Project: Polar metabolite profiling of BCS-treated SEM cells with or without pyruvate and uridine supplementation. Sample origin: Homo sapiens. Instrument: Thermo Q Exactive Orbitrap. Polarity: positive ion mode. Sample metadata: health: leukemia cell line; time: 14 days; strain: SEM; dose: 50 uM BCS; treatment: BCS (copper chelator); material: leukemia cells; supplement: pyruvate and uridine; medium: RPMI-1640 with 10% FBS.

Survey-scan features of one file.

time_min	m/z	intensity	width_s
1.80	882.594	4.7e5	9
1.80	691.306	4.6e5	6
1.80	646.251	3.9e5	7
1.80	86.950	3.9e5	13
1.80	637.300	3.3e5	7
1.80	880.580	3.2e5	9
1.80	688.258	3.2e5	6
1.80	774.536	2.6e5	6
1.80	612.177	2.2e5	6
1.80	732.335	2.2e5	6
1.80	443.303	1.5e5	6
1.83	85.394	5.5e5	7
1.83	758.212	4.7e5	13
1.83	884.606	4.0e5	13
1.83	92.732	4.0e5	7
1.83	648.624	3.4e5	26
1.83	92.508	3.2e5	7
1.83	83.616	2.8e5	7
1.83	190.050	2.7e5	7
1.83	722.505	2.3e5	9
1.83	85.170	1.9e5	7
1.85	81.505	5.4e5	9
1.85	87.175	5.0e5	9
1.85	778.529	4.7e5	12
1.85	759.213	4.4e5	6
1.85	818.599	4.3e5	10
1.85	820.578	4.1e5	15
1.85	92.956	3.4e5	10
1.85	818.562	3.0e5	7
1.85	866.650	2.7e5	18
1.85	84.730	2.6e5	10
1.85	690.500	2.4e5	6
1.85	92.844	2.3e5	7
1.85	92.620	2.0e5	7
1.85	93.068	1.9e5	7
1.85	71.085	1.6e5	10
1.88	690.534	5.8e5	9
1.88	730.567	5.7e5	18
1.88	84.396	4.8e5	10
1.88	87.062	4.5e5	9
1.88	338.340	4.4e5	12
1.88	819.602	4.1e5	6
1.88	82.951	4.1e5	10
1.88	742.568	3.6e5	15
1.88	702.534	3.5e5	16
1.88	462.965	3.5e5	9
1.88	824.645	3.4e5	15
1.88	826.625	3.3e5	6
1.88	81.393	3.3e5	18
1.88	728.552	3.3e5	13
1.88	457.302	3.1e5	9
1.88	90.289	2.9e5	15
1.88	78.503	2.7e5	6
1.88	89.729	1.8e5	9
1.88	81.729	1.8e5	6
1.88	85.841	1.6e5	6
1.90	425.009	5.4e5	7
1.90	87.397	5.1e5	15
1.90	477.378	5.1e5	13
1.90	392.252	5.0e5	10
1.90	336.325	4.4e5	12
1.90	81.617	3.4e5	12
1.90	84.731	3.1e5	12
1.90	505.410	3.0e5	12
1.90	82.955	2.2e5	6
1.90	82.727	2.0e5	13
1.90	83.062	1.6e5	7
1.93	275.112	5.6e5	7
1.93	449.347	5.3e5	7
1.93	331.001	4.8e5	15
1.93	299.160	4.7e5	6
1.93	678.498	4.7e5	12
1.93	842.650	4.3e5	13
1.93	354.335	4.0e5	12
1.93	728.516	3.5e5	13
1.93	303.230	3.3e5	9
1.93	438.376	2.7e5	9
1.93	305.246	2.7e5	10
1.93	890.653	2.5e5	16
1.93	87.509	2.5e5	16
1.93	98.984	2.5e5	19
1.93	783.599	2.5e5	15
1.93	86.065	1.9e5	13
1.93	87.846	1.7e5	9
1.93	90.401	1.5e5	7
1.95	822.630	5.4e5	15
1.95	368.262	5.1e5	9
1.95	692.550	4.9e5	13
1.95	502.040	4.4e5	12
1.95	84.283	3.4e5	16
1.95	184.069	3.3e5	15
1.95	277.200	3.3e5	9
1.95	291.252	3.3e5	9
1.95	308.278	3.3e5	6
1.95	649.627	3.1e5	21
1.95	90.064	2.9e5	15
1.95	233.153	2.5e5	7
1.95	199.169	2.1e5	24
1.95	293.174	2.0e5	7
1.97	319.225	5.4e5	7
